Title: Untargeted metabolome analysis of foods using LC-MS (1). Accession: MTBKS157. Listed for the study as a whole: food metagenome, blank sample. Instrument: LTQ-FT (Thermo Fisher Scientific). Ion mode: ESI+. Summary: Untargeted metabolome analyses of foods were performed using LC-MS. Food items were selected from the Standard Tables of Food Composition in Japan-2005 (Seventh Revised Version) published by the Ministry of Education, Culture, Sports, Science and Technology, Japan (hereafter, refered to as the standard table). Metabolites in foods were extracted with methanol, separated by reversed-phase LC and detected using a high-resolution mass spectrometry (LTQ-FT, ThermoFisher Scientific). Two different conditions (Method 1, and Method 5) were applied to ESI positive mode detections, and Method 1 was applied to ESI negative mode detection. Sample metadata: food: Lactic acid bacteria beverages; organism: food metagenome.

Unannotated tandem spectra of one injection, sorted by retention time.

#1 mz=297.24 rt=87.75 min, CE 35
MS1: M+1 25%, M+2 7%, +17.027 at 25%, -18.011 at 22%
279.2420 | 999 / 261.1660 | 50 / 251.1209 | 27 / 243.0243 | 54 / 239.0890 | 83 / 237.1514 | 35 / 225.1376 | 29 / 213.2132 | 28
211.0336 | 43 / 199.1529 | 22 / 197.1130 | 27

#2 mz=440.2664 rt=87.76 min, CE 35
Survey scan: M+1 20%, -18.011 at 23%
430.9117 | 59 / 425.9872 | 55 / 425.2332 | 184 / 423.3341 | 165 / 422.3054 | 999 / 421.4024 | 187 / 409.2431 | 127 / 404.7295 | 308
398.9561 | 165 / 393.8111 | 99 / 387.1911 | 190 / 357.1833 | 66 / 355.0197 | 53 / 353.0722 | 61 / 339.0362 | 88 / 328.3690 | 71
326.9861 | 87 / 316.3479 | 51 / 306.3378 | 60 / 303.0377 | 97 / 301.3340 | 50 / 290.0456 | 85 / 288.3415 | 69 / 277.0303 | 136
269.0229 | 82 / 231.2465 | 66 / 189.0091 | 87 / 161.2067 | 88

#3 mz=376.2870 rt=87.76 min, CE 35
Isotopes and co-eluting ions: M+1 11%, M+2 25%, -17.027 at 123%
359.2091 | 336 / 357.8865 | 84 / 346.2336 | 28 / 345.0182 | 123 / 341.2496 | 999 / 334.2639 | 29 / 330.1961 | 32 / 326.9910 | 241
326.1068 | 35 / 296.0732 | 34 / 291.2659 | 72 / 276.7282 | 27 / 268.9405 | 29 / 259.2566 | 46 / 249.2547 | 33 / 231.1711 | 22
224.9015 | 48 / 211.1753 | 34 / 199.2276 | 36 / 188.9809 | 37 / 162.1412 | 47 / 157.1841 | 50 / 153.8734 | 20 / 153.1824 | 37

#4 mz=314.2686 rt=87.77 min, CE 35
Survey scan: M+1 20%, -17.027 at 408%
302.8342 | 64 / 297.1176 | 999 / 296.0827 | 255 / 288.1031 | 24 / 283.2149 | 59 / 279.2476 | 39 / 278.1045 | 25 / 272.9841 | 126
183.0322 | 20

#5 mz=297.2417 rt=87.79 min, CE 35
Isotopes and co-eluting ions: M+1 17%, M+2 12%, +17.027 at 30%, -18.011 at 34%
288.0570 | 25 / 279.2935 | 999 / 261.0811 | 94 / 255.2603 | 29 / 251.2906 | 30 / 243.1016 | 94 / 239.0583 | 81 / 237.1076 | 27
225.1191 | 25 / 221.1255 | 30 / 211.0803 | 24 / 197.0275 | 46 / 183.1318 | 38 / 168.9941 | 26 / 153.1759 | 27 / 138.9728 | 28

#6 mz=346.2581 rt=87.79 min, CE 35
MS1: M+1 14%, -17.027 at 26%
329.2754 | 380 / 328.1671 | 999 / 322.8241 | 131 / 318.3669 | 80 / 314.9002 | 94 / 310.8601 | 71 / 310.1841 | 312 / 304.9612 | 108
298.2774 | 98 / 296.8823 | 224 / 293.2846 | 108 / 279.1665 | 428 / 275.1974 | 50 / 270.0219 | 109 / 268.9403 | 46 / 253.1867 | 78
251.1813 | 47 / 239.1760 | 44 / 227.0941 | 75 / 225.2622 | 40 / 223.2310 | 63 / 215.1109 | 45 / 211.1182 | 46 / 209.2134 | 73
193.1370 | 181 / 169.0943 | 43 / 163.0838 | 80 / 133.0687 | 55

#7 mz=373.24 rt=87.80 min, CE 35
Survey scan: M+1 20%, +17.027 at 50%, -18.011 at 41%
356.3266 | 36 / 355.1404 | 999 / 342.1698 | 46 / 337.1142 | 50 / 332.0291 | 22 / 327.3788 | 46 / 312.7224 | 32 / 311.2247 | 29
281.0742 | 193 / 279.1038 | 180 / 273.0956 | 56 / 241.2872 | 23 / 229.0108 | 23 / 197.1023 | 23 / 189.0995 | 22 / 173.0614 | 45
169.1275 | 20

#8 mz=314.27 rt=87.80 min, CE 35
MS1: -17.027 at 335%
297.1830 | 999 / 296.2933 | 317 / 295.2185 | 21 / 285.9895 | 22 / 283.2912 | 106 / 279.2328 | 78 / 273.0077 | 55 / 265.1129 | 34

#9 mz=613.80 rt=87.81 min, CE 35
604.1553 | 808 / 596.5128 | 999 / 595.5262 | 479 / 582.4711 | 250 / 579.3891 | 132 / 564.1912 | 74 / 552.7167 | 257 / 504.3411 | 406
488.6638 | 66 / 472.7918 | 125 / 421.3013 | 414 / 416.3746 | 119 / 356.0153 | 296 / 353.0370 | 125 / 326.1904 | 80

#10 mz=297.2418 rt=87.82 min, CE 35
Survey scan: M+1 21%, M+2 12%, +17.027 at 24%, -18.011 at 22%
279.1515 | 999 / 261.1641 | 67 / 251.1682 | 46 / 243.1609 | 41 / 239.1799 | 145 / 237.1995 | 43 / 233.2362 | 24 / 225.1194 | 30
197.0962 | 44

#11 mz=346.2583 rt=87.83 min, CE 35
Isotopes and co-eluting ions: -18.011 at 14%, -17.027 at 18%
329.2284 | 448 / 328.3437 | 999 / 315.1402 | 383 / 311.0152 | 154 / 310.3535 | 403 / 297.0721 | 169 / 293.3521 | 259 / 292.7086 | 273
280.3449 | 85 / 279.3230 | 378 / 275.2820 | 430 / 269.0132 | 197 / 261.1550 | 196 / 256.1310 | 234 / 255.0771 | 127 / 251.1646 | 144
240.9786 | 167 / 237.2749 | 97 / 227.2341 | 225 / 225.2569 | 100 / 212.9058 | 90 / 199.0081 | 107 / 197.0990 | 113 / 195.1452 | 320
155.0199 | 205 / 140.8739 | 110 / 139.0396 | 102 / 127.0948 | 80

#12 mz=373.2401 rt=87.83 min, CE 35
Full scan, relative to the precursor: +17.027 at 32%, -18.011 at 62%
358.2312 | 47 / 355.3543 | 999 / 354.6819 | 225 / 353.2748 | 37 / 345.3619 | 32 / 343.3622 | 92 / 342.2945 | 30 / 339.3134 | 76
338.2503 | 63 / 337.1251 | 56 / 327.8192 | 66 / 325.8969 | 48 / 324.0738 | 29 / 322.2581 | 51 / 282.9238 | 64 / 281.3222 | 335
271.1193 | 35 / 251.0021 | 33 / 226.9987 | 42 / 201.1227 | 32 / 198.2497 | 31 / 195.7805 | 94 / 183.1713 | 69 / 172.9838 | 44
161.0421 | 55 / 145.0441 | 66 / 133.1580 | 32 / 117.0671 | 37

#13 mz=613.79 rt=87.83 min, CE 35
596.3851 | 999 / 595.6898 | 186 / 577.2127 | 56 / 570.4284 | 68 / 569.4541 | 115 / 564.3906 | 59 / 537.8510 | 79 / 532.5637 | 115
509.6042 | 102 / 469.3640 | 54 / 466.9235 | 78 / 423.4384 | 35 / 419.3293 | 32 / 394.1637 | 58 / 393.1350 | 140 / 361.7260 | 42
335.3909 | 122 / 333.2106 | 111 / 330.3520 | 288

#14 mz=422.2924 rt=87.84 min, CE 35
404.8429 | 215 / 404.0951 | 999 / 391.1038 | 100 / 387.0844 | 247 / 380.9092 | 92 / 378.4240 | 81 / 373.3843 | 116 / 362.0659 | 88
357.1378 | 197 / 353.2583 | 78 / 351.3296 | 88 / 345.2149 | 222 / 339.2031 | 213 / 337.2023 | 313 / 335.2126 | 126 / 315.3843 | 78
310.1750 | 107 / 295.3390 | 77 / 277.2120 | 78 / 264.8608 | 166 / 255.2209 | 88 / 253.9456 | 132 / 233.1058 | 172 / 217.0700 | 165
199.1902 | 98 / 147.1006 | 74 / 144.9805 | 142 / 143.0616 | 138

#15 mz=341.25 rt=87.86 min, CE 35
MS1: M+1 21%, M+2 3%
325.2693 | 999 / 324.3904 | 109 / 307.3826 | 110 / 301.1756 | 22 / 294.1295 | 29 / 280.9911 | 22 / 252.9753 | 24 / 249.2071 | 21

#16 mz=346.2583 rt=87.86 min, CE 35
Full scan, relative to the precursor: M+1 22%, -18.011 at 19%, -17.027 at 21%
329.0880 | 649 / 328.0676 | 460 / 326.4020 | 139 / 314.9238 | 272 / 311.0678 | 360 / 309.1737 | 79 / 300.0923 | 68 / 293.3246 | 270
279.3263 | 999 / 253.1159 | 143 / 251.2818 | 542 / 241.0704 | 68 / 233.1779 | 85 / 217.9555 | 100 / 211.1636 | 80 / 197.1391 | 120
195.0884 | 218 / 191.0089 | 78 / 182.7800 | 93 / 177.1651 | 82 / 175.1181 | 161 / 168.8454 | 100 / 166.8006 | 151 / 157.0427 | 106
131.0035 | 132 / 126.9434 | 90 / 121.0386 | 92 / 106.9343 | 109

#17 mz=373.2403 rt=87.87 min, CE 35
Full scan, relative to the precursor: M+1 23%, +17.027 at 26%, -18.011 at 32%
364.1968 | 55 / 356.1156 | 189 / 355.1343 | 999 / 346.3813 | 50 / 337.2100 | 195 / 327.3000 | 100 / 324.8317 | 76 / 315.2697 | 52
312.9481 | 54 / 309.2516 | 79 / 302.1714 | 108 / 301.1393 | 86 / 299.1592 | 141 / 283.2917 | 92 / 282.2688 | 145 / 281.2812 | 196
279.2177 | 360 / 268.0602 | 121 / 267.2814 | 50 / 265.2576 | 205 / 257.1323 | 56 / 243.1404 | 73 / 215.1541 | 52 / 204.1664 | 62
172.9741 | 138 / 169.1210 | 103 / 130.8953 | 94 / 121.1036 | 58

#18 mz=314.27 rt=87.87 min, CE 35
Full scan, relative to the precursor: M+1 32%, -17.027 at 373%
297.2245 | 999 / 296.0870 | 180 / 282.9454 | 109 / 279.3063 | 81 / 272.0242 | 21 / 265.0404 | 33 / 242.9549 | 25 / 233.2725 | 38
121.0301 | 34

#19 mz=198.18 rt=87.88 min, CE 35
181.0952 | 78 / 180.0474 | 651 / 170.0753 | 95 / 163.0220 | 145 / 137.8759 | 27 / 137.0882 | 122 / 128.1328 | 266 / 126.0816 | 153
125.1116 | 162 / 124.0804 | 27 / 120.8751 | 122 / 114.0275 | 242 / 111.0433 | 238 / 107.0526 | 348 / 99.9627 | 318 / 97.0003 | 999
94.9156 | 379 / 92.8980 | 157 / 85.8822 | 56 / 83.0913 | 669 / 80.9994 | 285 / 79.1117 | 36 / 70.9544 | 68

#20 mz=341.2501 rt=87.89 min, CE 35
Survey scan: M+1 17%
325.1989 | 999 / 307.3533 | 38 / 301.3260 | 31 / 294.2565 | 20 / 241.2352 | 21

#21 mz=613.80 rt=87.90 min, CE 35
596.6225 | 999 / 595.4342 | 209 / 594.7794 | 835 / 578.0079 | 310 / 570.3289 | 170 / 566.9163 | 827 / 554.6627 | 139 / 431.7354 | 302
381.0706 | 138 / 342.2881 | 471 / 258.1934 | 77 / 239.2215 | 170

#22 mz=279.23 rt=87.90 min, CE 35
261.2647 | 999 / 243.0822 | 318 / 237.1318 | 93 / 235.1049 | 41 / 233.2953 | 77 / 223.1393 | 112 / 221.1895 | 155 / 219.0378 | 51
215.0334 | 93 / 205.0266 | 146 / 203.2075 | 137 / 201.2099 | 54 / 197.0315 | 70 / 192.9871 | 58 / 181.0657 | 50 / 179.2284 | 79
175.1598 | 54 / 166.8862 | 134 / 165.0957 | 39 / 154.8943 | 91 / 151.0888 | 78 / 146.9079 | 48 / 137.0871 | 44 / 135.0766 | 77
122.9969 | 59 / 121.0287 | 71 / 108.9030 | 39 / 95.0766 | 43

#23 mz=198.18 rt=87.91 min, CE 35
180.1909 | 326 / 179.1800 | 92 / 168.1709 | 82 / 162.0621 | 47 / 157.0194 | 184 / 151.9703 | 108 / 138.1708 | 112 / 128.0430 | 330
124.9531 | 241 / 123.0289 | 44 / 120.9657 | 999 / 114.1049 | 227 / 110.9004 | 58 / 106.9200 | 449 / 99.9445 | 120 / 96.9039 | 993
91.1001 | 41 / 85.9895 | 34 / 85.1194 | 65 / 83.0209 | 484 / 80.9831 | 355 / 78.9108 | 181 / 73.9500 | 107

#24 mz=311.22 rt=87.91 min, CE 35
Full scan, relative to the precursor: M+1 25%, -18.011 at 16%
293.2515 | 999 / 283.2203 | 82 / 275.2460 | 96 / 265.0788 | 22 / 253.3061 | 189 / 249.7545 | 21 / 239.8555 | 33 / 239.1087 | 21
231.1407 | 20 / 207.0593 | 24 / 183.0430 | 67 / 181.2159 | 58 / 168.9700 | 42 / 125.0139 | 23

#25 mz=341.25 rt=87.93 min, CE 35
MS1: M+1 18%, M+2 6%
323.3562 | 999 / 305.2831 | 38 / 299.1446 | 24 / 295.3059 | 24 / 247.2920 | 74 / 186.9893 | 27 / 183.0855 | 24 / 157.1322 | 25
135.0937 | 21

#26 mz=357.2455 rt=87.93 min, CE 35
341.3249 | 999 / 323.1996 | 31 / 315.2697 | 28 / 251.2430 | 247 / 247.1025 | 33 / 225.0710 | 24

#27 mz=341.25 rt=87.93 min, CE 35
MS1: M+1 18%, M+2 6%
325.2487 | 999 / 307.2112 | 38 / 301.3086 | 36

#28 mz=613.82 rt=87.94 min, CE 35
596.4308 | 999 / 595.4569 | 436 / 577.9388 | 322 / 570.5641 | 130 / 567.5327 | 103 / 563.4635 | 106 / 554.6372 | 97 / 548.8223 | 113
526.2723 | 236 / 517.8860 | 116 / 509.2451 | 288 / 508.5551 | 144 / 484.5385 | 197 / 451.2196 | 131 / 439.3387 | 221 / 437.3355 | 90
429.1936 | 258 / 422.2204 | 214 / 407.5018 | 90 / 381.2665 | 216 / 369.0259 | 81 / 358.3848 | 122 / 357.3311 | 115 / 342.1806 | 85
324.2047 | 120 / 313.3315 | 85 / 288.9962 | 136 / 270.3318 | 190

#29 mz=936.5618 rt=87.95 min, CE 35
919.3630 | 999 / 897.2939 | 40 / 813.0051 | 86 / 699.2156 | 85 / 695.8392 | 70 / 593.0253 | 175

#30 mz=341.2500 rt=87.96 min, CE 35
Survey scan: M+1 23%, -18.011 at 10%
323.3690 | 999 / 313.3027 | 32 / 305.1628 | 54 / 247.1083 | 54

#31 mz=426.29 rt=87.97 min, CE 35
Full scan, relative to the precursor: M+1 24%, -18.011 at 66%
416.3969 | 102 / 411.3488 | 76 / 408.9578 | 62 / 408.2061 | 999 / 391.0582 | 29 / 390.1202 | 293 / 385.6879 | 91 / 381.1560 | 63
373.0419 | 41 / 371.0432 | 46 / 357.3318 | 190 / 326.2843 | 184 / 323.8382 | 34 / 320.8845 | 26 / 311.0997 | 61 / 309.0501 | 63
304.3730 | 31 / 281.2718 | 63 / 266.1839 | 84 / 259.0421 | 60 / 252.9073 | 83 / 252.1179 | 34 / 211.0942 | 59 / 159.0942 | 66

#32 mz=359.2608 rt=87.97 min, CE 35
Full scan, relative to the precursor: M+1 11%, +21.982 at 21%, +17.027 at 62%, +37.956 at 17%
341.2357 | 999 / 323.1406 | 20 / 265.2536 | 94 / 251.1124 | 226 / 247.0269 | 45

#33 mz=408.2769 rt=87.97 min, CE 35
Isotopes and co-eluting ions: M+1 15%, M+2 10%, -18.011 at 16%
391.1098 | 374 / 390.1154 | 999 / 381.4222 | 45 / 377.2604 | 129 / 373.4519 | 115 / 362.3967 | 65 / 361.2403 | 102 / 359.7989 | 216
359.0485 | 179 / 355.2237 | 530 / 348.2709 | 67 / 323.2306 | 135 / 318.9139 | 29 / 313.2084 | 150 / 301.1573 | 33 / 291.9965 | 130
290.2333 | 64 / 236.2338 | 188 / 228.9643 | 174 / 209.0389 | 102 / 193.2367 | 69 / 182.9269 | 429 / 165.0090 | 224 / 138.9469 | 95
133.1494 | 121 / 127.1602 | 51

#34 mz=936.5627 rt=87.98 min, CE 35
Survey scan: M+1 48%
919.8624 | 55 / 919.1973 | 999 / 917.2066 | 44 / 914.3648 | 25 / 875.6376 | 29 / 855.3909 | 85 / 815.0860 | 29 / 770.0715 | 60
764.6454 | 39 / 645.5419 | 35 / 593.0434 | 30 / 549.1082 | 36 / 461.3547 | 32 / 445.2594 | 70 / 440.9901 | 117 / 417.2599 | 73
294.9838 | 31 / 279.1433 | 41 / 264.9365 | 47

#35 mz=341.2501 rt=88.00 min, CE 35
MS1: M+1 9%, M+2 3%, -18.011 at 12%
323.2583 | 999 / 305.1876 | 34 / 299.2381 | 25 / 247.2773 | 41 / 211.0377 | 24 / 187.1067 | 30 / 157.1031 | 21

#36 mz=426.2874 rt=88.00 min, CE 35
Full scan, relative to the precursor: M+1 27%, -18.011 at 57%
409.3926 | 136 / 408.1739 | 999 / 398.3909 | 286 / 385.1512 | 122 / 384.2020 | 153 / 383.0777 | 60 / 380.0797 | 83 / 377.1928 | 71
374.9929 | 44 / 372.1457 | 43 / 366.4173 | 170 / 353.2345 | 66 / 350.8479 | 39 / 342.0545 | 75 / 325.8454 | 166 / 320.9367 | 94
314.2997 | 52 / 298.2527 | 69 / 280.8461 | 98 / 269.0541 | 29 / 266.0889 | 65 / 248.0397 | 49 / 227.2197 | 82 / 217.1267 | 87
210.0895 | 45 / 207.0891 | 57 / 173.0074 | 53 / 144.8734 | 48

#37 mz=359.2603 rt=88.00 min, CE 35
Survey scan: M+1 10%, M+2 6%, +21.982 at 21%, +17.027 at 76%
341.2354 | 999 / 323.2099 | 25 / 315.2218 | 37 / 265.1635 | 76 / 251.2894 | 215 / 247.1942 | 38 / 233.0306 | 20 / 187.0390 | 27

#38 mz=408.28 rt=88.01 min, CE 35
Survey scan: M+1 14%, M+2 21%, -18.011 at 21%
391.0258 | 276 / 390.1935 | 999 / 367.2730 | 72 / 365.7752 | 83 / 363.2214 | 72 / 359.1410 | 141 / 357.1299 | 52 / 355.4233 | 48
350.2963 | 50 / 343.2991 | 115 / 341.3683 | 198 / 327.0968 | 48 / 323.2738 | 244 / 315.3087 | 105 / 286.9394 | 124 / 283.1596 | 81
265.2951 | 252 / 245.2598 | 88 / 243.2621 | 68 / 229.2571 | 70 / 226.1854 | 60 / 213.2317 | 158 / 211.0912 | 166 / 196.8409 | 50
192.1017 | 79 / 188.9755 | 77 / 173.0000 | 144 / 147.0004 | 76

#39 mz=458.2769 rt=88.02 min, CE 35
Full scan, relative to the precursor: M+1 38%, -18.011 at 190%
441.2429 | 294 / 440.0766 | 999 / 427.4196 | 112 / 410.8866 | 87 / 408.9727 | 153 / 406.8194 | 250 / 405.1183 | 332 / 330.1859 | 130
257.1417 | 82 / 241.2590 | 110

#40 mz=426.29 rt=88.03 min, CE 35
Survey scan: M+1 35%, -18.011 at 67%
409.1624 | 163 / 408.1993 | 999 / 395.4411 | 44 / 391.3874 | 62 / 380.1508 | 163 / 372.7388 | 36 / 357.3505 | 274 / 343.1891 | 66
339.2443 | 88 / 334.1184 | 59 / 325.9665 | 46 / 321.0594 | 88 / 308.3834 | 33 / 281.2216 | 120 / 273.2627 | 101 / 268.2603 | 38
265.1556 | 93 / 261.0580 | 51 / 253.2606 | 132 / 226.9920 | 26 / 222.7978 | 41 / 185.1180 | 42 / 158.9220 | 35

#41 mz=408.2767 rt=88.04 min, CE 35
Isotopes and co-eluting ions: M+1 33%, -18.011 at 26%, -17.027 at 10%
391.2201 | 318 / 390.1479 | 999 / 386.2821 | 34 / 377.1899 | 114 / 376.1467 | 34 / 371.2728 | 44 / 359.1316 | 209 / 355.3236 | 66
352.3053 | 42 / 348.1862 | 80 / 343.0758 | 142 / 341.2575 | 230 / 337.2823 | 92 / 320.2262 | 49 / 319.1128 | 61 / 293.2899 | 72
284.9352 | 59 / 281.0794 | 89 / 273.1253 | 54 / 267.2724 | 133 / 265.1632 | 169 / 249.9974 | 76 / 247.2127 | 34 / 225.1191 | 181
179.1844 | 70 / 173.2099 | 71 / 153.1734 | 104 / 115.0183 | 42

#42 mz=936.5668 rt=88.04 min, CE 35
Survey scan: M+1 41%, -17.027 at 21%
919.3868 | 999 / 908.9760 | 35 / 901.4776 | 20 / 882.0948 | 66 / 875.4868 | 20 / 858.1380 | 84 / 847.1931 | 30 / 836.3510 | 37
813.0674 | 45 / 794.0054 | 118 / 774.0318 | 72 / 743.2515 | 20 / 725.5491 | 145 / 699.3965 | 53 / 637.4029 | 25 / 506.9364 | 93
417.2033 | 163 / 400.9794 | 50 / 397.0016 | 50 / 387.4077 | 36 / 353.0489 | 25 / 341.6776 | 32 / 341.0285 | 63 / 327.2098 | 165
267.2581 | 26

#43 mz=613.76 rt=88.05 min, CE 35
596.0605 | 999 / 568.9665 | 481 / 553.4468 | 132 / 482.1838 | 174 / 457.2347 | 226 / 451.3093 | 575 / 282.0859 | 96

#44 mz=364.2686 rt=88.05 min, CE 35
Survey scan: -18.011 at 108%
347.1887 | 999 / 346.2099 | 681 / 332.7814 | 221 / 329.0133 | 458 / 320.3993 | 179 / 314.9222 | 62 / 312.9723 | 204 / 305.0327 | 263
301.1868 | 137 / 297.3086 | 126 / 289.1706 | 87 / 279.1657 | 138 / 274.1280 | 111 / 253.3138 | 84 / 251.1644 | 190 / 218.8665 | 140
209.2623 | 170 / 203.1095 | 303 / 194.8730 | 97 / 184.9090 | 112 / 171.1418 | 99 / 164.9316 | 70 / 147.1901 | 97 / 142.9309 | 138
137.0963 | 119 / 131.0011 | 66 / 118.1464 | 163 / 112.8700 | 65

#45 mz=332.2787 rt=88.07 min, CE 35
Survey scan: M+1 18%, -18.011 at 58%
315.0025 | 624 / 314.2481 | 999 / 311.3363 | 233 / 304.2190 | 108 / 300.9803 | 52 / 297.2221 | 195 / 291.0197 | 28 / 284.1049 | 67
282.9853 | 69 / 282.3094 | 24 / 279.3403 | 149 / 265.3223 | 60 / 249.2818 | 55 / 241.2615 | 47 / 231.0025 | 38 / 228.9408 | 93
221.9636 | 176 / 221.0234 | 64 / 215.1087 | 125 / 212.7956 | 47 / 210.9776 | 105 / 151.8683 | 38 / 149.1464 | 56 / 142.8946 | 25
131.0104 | 93 / 122.9009 | 47 / 95.0572 | 77

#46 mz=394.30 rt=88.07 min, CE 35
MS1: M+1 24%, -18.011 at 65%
377.3113 | 363 / 353.3753 | 521 / 327.2884 | 999 / 316.7768 | 172 / 174.1601 | 592

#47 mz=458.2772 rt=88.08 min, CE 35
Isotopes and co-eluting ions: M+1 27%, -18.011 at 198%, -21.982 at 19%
454.7867 | 72 / 441.1277 | 112 / 440.2844 | 999 / 439.5239 | 496 / 434.8044 | 113 / 431.0590 | 76 / 426.9815 | 221 / 422.7455 | 207
412.3850 | 63 / 409.3056 | 531 / 405.4664 | 230 / 393.1036 | 124 / 391.4150 | 140 / 389.4545 | 537 / 372.9018 | 155 / 367.2915 | 238
357.2335 | 76 / 353.3798 | 93 / 348.1756 | 206 / 347.2668 | 226 / 323.0274 | 109 / 313.3828 | 89 / 299.9139 | 217 / 283.0695 | 128
230.9623 | 67 / 205.1242 | 59 / 197.0769 | 132 / 136.8418 | 63

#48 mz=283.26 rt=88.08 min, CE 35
265.2348 | 999 / 255.2594 | 25 / 247.1778 | 571 / 241.9716 | 26 / 241.0239 | 24 / 239.0886 | 28 / 225.0262 | 146 / 210.8246 | 30
199.0765 | 41 / 195.0341 | 39 / 190.9420 | 33 / 185.1390 | 40 / 180.8913 | 29 / 176.9917 | 37 / 168.9220 | 68 / 167.0298 | 57
163.0816 | 41 / 152.9631 | 30 / 151.0532 | 55 / 149.0262 | 74 / 140.9848 | 28 / 135.1083 | 86 / 132.9682 | 37 / 123.0554 | 60
120.9687 | 63 / 109.0204 | 55 / 101.0005 | 58 / 94.9332 | 55

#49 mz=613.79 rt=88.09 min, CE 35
596.2957 | 762 / 581.5605 | 999 / 521.0206 | 608

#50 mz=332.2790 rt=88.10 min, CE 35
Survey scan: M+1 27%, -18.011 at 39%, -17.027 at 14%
314.9206 | 999 / 314.0381 | 966 / 301.3022 | 458 / 291.9235 | 87 / 279.2558 | 573 / 269.0304 | 207 / 255.0065 | 737 / 240.9106 | 185
236.9600 | 374 / 227.1170 | 458 / 211.2016 | 159 / 209.0077 | 227 / 199.1678 | 81 / 193.1469 | 122 / 183.1304 | 71 / 175.0745 | 109
171.1260 | 108 / 168.8858 | 99 / 164.7962 | 74 / 148.9351 | 128 / 135.1381 | 411 / 134.0037 | 100

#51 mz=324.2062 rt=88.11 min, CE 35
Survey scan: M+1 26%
268.1589 | 999 / 212.1228 | 22
